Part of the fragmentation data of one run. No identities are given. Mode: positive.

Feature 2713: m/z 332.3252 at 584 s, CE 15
- 91.0535	18.98
- 92.0553	3.81
- 240.2644	49.07
- 241.2674	7.51
- 332.3247	100.00

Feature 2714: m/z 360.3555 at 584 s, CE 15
- 91.0526	9.94
- 92.0552	6.74
- 95.0084	2.34
- 95.0702	2.13
- 95.1250	2.38
- 163.0725	2.01
- 194.0774	3.09
- 218.1152	1.92
- 223.1026	2.59
- 227.0526	2.51
- 268.2952	45.00
- 269.2983	7.97
- 289.0933	2.59
- 360.3560	100.00

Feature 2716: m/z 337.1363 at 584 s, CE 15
- 79.0529	4.05
- 80.0555	5.01
- 83.0515	5.40
- 83.0859	15.95
- 98.0586	6.18
- 101.0592	4.70
- 109.0651	8.24
- 134.1546	4.31
- 137.0579	10.94
- 154.0832	100.00
- 155.0854	12.61
- 182.0788	31.40
- 231.7669	4.38
- 252.9955	7.59

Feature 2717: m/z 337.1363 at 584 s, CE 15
- 55.0543	5.27
- 79.0529	4.64
- 83.0498	5.98
- 94.9710	6.79
- 112.0820	4.64
- 137.0444	4.82
- 137.0612	11.54
- 154.0826	100.00
- 155.0875	12.41
- 156.0930	4.91
- 182.0784	52.93
- 182.0830	17.18
- 182.1465	4.91
- 324.1372	4.73

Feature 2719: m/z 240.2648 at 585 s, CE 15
- 62.9775	38.01
- 77.0377	51.22
- 96.0656	100.00
- 122.0965	33.89
- 124.8945	42.14
- 168.1474	44.63
- 177.1010	79.35
- 184.0361	44.63
- 186.0874	35.55
- 204.9100	40.50
- 232.2626	42.14
- 236.8764	42.97
- 237.9023	40.50
- 240.2608	81.01

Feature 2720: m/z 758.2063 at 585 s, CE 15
- 221.0780	22.64
- 266.9939	23.02
- 281.0491	100.00
- 282.0453	25.78
- 326.9621	25.63
- 341.0108	67.38
- 342.0070	28.91
- 355.0653	31.01
- 356.0613	19.65
- 415.0299	29.57
- 429.0822	32.23
- 430.0834	19.34
- 503.0949	35.77
- 758.2034	43.07

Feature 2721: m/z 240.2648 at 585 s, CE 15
- 96.0701	36.72
- 109.0751	58.25
- 126.1030	35.45
- 135.0769	92.38
- 140.1404	59.47
- 154.0287	25.32
- 166.9627	39.23
- 177.0968	26.59
- 180.1107	26.59
- 182.9227	30.22
- 202.1030	100.00
- 205.0301	29.13
- 209.2024	50.63
- 225.1023	59.47

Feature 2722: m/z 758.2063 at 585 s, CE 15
- 73.0464	16.30
- 106.9227	11.34
- 147.0619	18.05
- 207.0313	26.51
- 221.0828	28.15
- 281.0458	100.00
- 282.0467	37.82
- 341.0109	40.80
- 343.0085	15.97
- 355.0619	25.32
- 430.0888	14.31
- 503.0986	12.00
- 629.7820	13.65
- 758.2099	22.35

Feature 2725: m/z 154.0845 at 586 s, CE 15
- 106.0107	58.64
- 128.0603	65.53
- 151.8125	55.18
- 154.0833	100.00

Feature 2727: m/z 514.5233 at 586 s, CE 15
- 91.0532	14.87
- 212.2324	6.41
- 240.2622	26.86
- 384.7415	5.64
- 399.1497	5.73
- 400.6780	9.58
- 413.6787	5.30
- 422.4640	47.88
- 423.4625	10.43
- 431.0205	5.64
- 485.2258	7.95
- 495.3556	7.27
- 505.9333	5.81
- 514.5254	100.00

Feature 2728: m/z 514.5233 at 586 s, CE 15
- 91.0537	7.15
- 240.2296	6.49
- 240.2628	36.65
- 240.2711	5.70
- 241.2650	11.95
- 297.0345	9.67
- 390.1680	6.83
- 407.1602	5.58
- 422.4543	10.13
- 422.4637	36.13
- 423.4690	21.40
- 462.1890	6.49
- 498.2138	10.24
- 514.5224	100.00

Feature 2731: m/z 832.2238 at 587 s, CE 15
- 147.0637	20.00
- 221.0798	39.45
- 266.9948	21.50
- 281.0475	74.22
- 282.0442	32.10
- 283.0450	22.83
- 327.9606	16.93
- 355.0591	33.42
- 355.0660	100.00
- 356.0652	43.82
- 357.0573	36.21
- 430.0843	21.80
- 801.3989	17.48
- 832.2295	45.65

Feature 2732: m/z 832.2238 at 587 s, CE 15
- 72.0189	15.47
- 147.0619	26.95
- 207.0305	30.88
- 221.0799	53.12
- 266.9911	45.09
- 281.0454	55.22
- 283.0441	15.77
- 326.9606	15.47
- 355.0630	100.00
- 356.0658	63.62
- 357.0609	30.69
- 417.0304	20.68
- 429.0793	26.64
- 832.2199	49.93

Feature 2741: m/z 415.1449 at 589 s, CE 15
- 77.0378	74.76
- 156.0767	100.00
- 176.1023	74.76
- 189.0882	97.07
- 204.0962	93.21
- 232.0953	57.28
- 232.8091	57.28
- 234.0364	65.04
- 258.1397	94.19
- 312.9558	63.09
- 322.8990	72.80
- 329.1166	76.71
- 372.1929	75.73
- 379.2126	66.99

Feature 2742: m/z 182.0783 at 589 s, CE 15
- 84.0813	59.62
- 95.0848	75.00
- 96.0784	69.24
- 106.0652	100.00
- 109.0626	48.07
- 128.0594	61.52
- 137.0316	38.45
- 142.1668	44.24
- 154.0816	32.08
- 163.9920	50.00
- 165.0320	92.29
- 166.0337	30.76

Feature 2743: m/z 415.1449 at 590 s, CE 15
- 145.0596	69.92
- 147.0778	87.74
- 158.0989	100.00
- 183.0612	50.05
- 189.0898	58.50
- 200.0670	64.65
- 205.1013	46.19
- 278.0984	83.15
- 284.0946	50.05
- 284.1183	80.08
- 302.8818	70.07
- 307.7495	66.99
- 336.1307	42.33
- 380.1101	52.34

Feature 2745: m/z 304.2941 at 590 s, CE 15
- 84.0417	2.72
- 91.0530	55.27
- 92.0560	9.90
- 94.0735	2.62
- 99.8690	2.36
- 149.0235	2.51
- 159.0795	2.51
- 179.7793	2.41
- 198.9156	2.51
- 212.2335	53.32
- 213.2377	20.19
- 216.0996	2.72
- 226.9289	3.64
- 304.2944	100.00

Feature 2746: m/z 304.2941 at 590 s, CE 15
- 58.0655	2.60
- 91.0526	44.43
- 125.0587	2.19
- 149.1062	1.87
- 162.0342	1.92
- 180.0432	3.33
- 180.0594	1.82
- 212.2334	83.06
- 213.2360	10.62
- 216.0575	1.78
- 232.9742	4.75
- 282.7407	2.33
- 304.2944	100.00

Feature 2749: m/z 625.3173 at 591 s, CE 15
- 449.1504	26.15
- 483.2152	35.57
- 494.1831	41.50
- 525.8817	48.14
- 526.8838	27.25
- 529.2188	40.31
- 539.2076	29.93
- 557.2153	100.00
- 574.2393	27.17
- 591.2670	47.27
- 592.2657	41.19
- 608.2724	27.56
- 608.2846	33.18
- 609.2888	47.24

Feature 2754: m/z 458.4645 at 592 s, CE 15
- 70.9350	11.45
- 91.0527	21.07
- 109.0628	12.99
- 126.0907	33.15
- 212.2328	45.24
- 350.6628	22.22
- 366.4019	100.00
- 367.3994	19.48
- 370.1325	18.46
- 388.6700	14.18
- 392.7410	14.53
- 417.6577	13.16
- 458.4602	62.94
- 458.4695	56.79

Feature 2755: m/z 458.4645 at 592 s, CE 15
- 83.0099	7.62
- 119.0846	8.01
- 212.2309	20.17
- 217.8105	15.38
- 228.0684	7.89
- 251.1423	8.66
- 257.0841	15.58
- 270.1157	9.56
- 307.1227	13.95
- 314.2058	8.01
- 366.4019	32.69
- 367.4028	29.20
- 421.6843	9.56
- 458.4617	100.00

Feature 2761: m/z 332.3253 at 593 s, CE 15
- 91.0530	20.37
- 92.0560	2.48
- 240.2639	50.68
- 241.2672	9.18
- 326.2791	1.59
- 332.3254	100.00

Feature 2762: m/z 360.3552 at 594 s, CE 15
- 59.9243	1.90
- 91.0535	15.97
- 107.0846	2.60
- 119.0840	2.21
- 164.1445	1.78
- 179.0708	1.97
- 268.2951	33.86
- 269.2922	1.98
- 269.2997	3.43
- 270.3068	1.97
- 278.0853	2.36
- 318.1318	2.51
- 335.0544	2.39
- 360.3549	100.00

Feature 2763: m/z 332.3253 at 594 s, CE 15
- 91.0529	20.91
- 92.0560	1.91
- 240.2644	45.63
- 241.2662	7.14
- 241.2706	3.99
- 332.3250	100.00

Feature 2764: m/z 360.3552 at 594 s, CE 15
- 58.0640	3.88
- 78.9849	2.30
- 91.0532	14.71
- 92.0579	1.94
- 131.0830	1.94
- 135.0783	1.66
- 137.0746	1.66
- 150.0870	3.22
- 178.0826	1.66
- 180.0981	2.30
- 206.0781	1.73
- 268.2950	45.73
- 269.2982	7.84
- 360.3557	100.00

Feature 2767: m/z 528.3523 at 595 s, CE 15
- 152.1058	10.08
- 160.0689	8.28
- 187.1405	100.00
- 188.1427	8.58
- 295.0959	8.58
- 328.1458	7.88
- 340.1522	8.28
- 386.1464	13.87
- 431.1756	11.32
- 444.2144	9.08
- 457.6724	13.17
- 465.0655	18.55
- 477.1784	8.23
- 478.1862	8.48

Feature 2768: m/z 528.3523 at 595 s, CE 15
- 124.1119	13.43
- 152.1039	18.13
- 175.0698	10.99
- 187.1412	100.00
- 340.1454	9.63
- 375.7379	11.80
- 380.1676	12.76
- 385.1680	11.30
- 414.0692	14.51
- 476.1957	19.68
- 477.1721	11.40
- 477.1835	10.08
- 478.1839	15.20
- 497.2021	10.58

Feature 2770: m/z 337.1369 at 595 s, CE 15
- 85.0969	5.00
- 89.0627	5.95
- 109.0643	6.90
- 126.9427	13.02
- 137.0571	7.93
- 154.0834	100.00
- 155.0879	8.86
- 181.1458	5.52
- 182.0779	38.21
- 187.0397	5.78
- 225.9311	8.11
- 253.8402	5.35
- 270.9493	6.04
- 279.1034	5.09

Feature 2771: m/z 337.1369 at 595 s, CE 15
- 69.0701	4.71
- 81.0672	4.42
- 83.0849	14.87
- 98.0585	6.11
- 109.0632	14.06
- 110.0673	4.42
- 137.0568	6.26
- 154.0830	100.00
- 155.0832	4.79
- 182.0781	27.61
- 198.9127	6.11
- 226.0865	8.10
- 233.0724	5.37
- 235.1033	5.37

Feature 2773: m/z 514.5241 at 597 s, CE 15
- 53.9048	9.76
- 91.0530	11.17
- 128.0365	8.94
- 224.8268	7.64
- 240.2655	19.90
- 241.2687	14.11
- 270.1104	7.29
- 301.9008	7.41
- 353.8047	8.35
- 415.7812	12.70
- 422.4649	77.00
- 423.4696	17.87
- 424.4772	7.26
- 514.5214	100.00

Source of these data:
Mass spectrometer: Waters SYNAPT G2-S
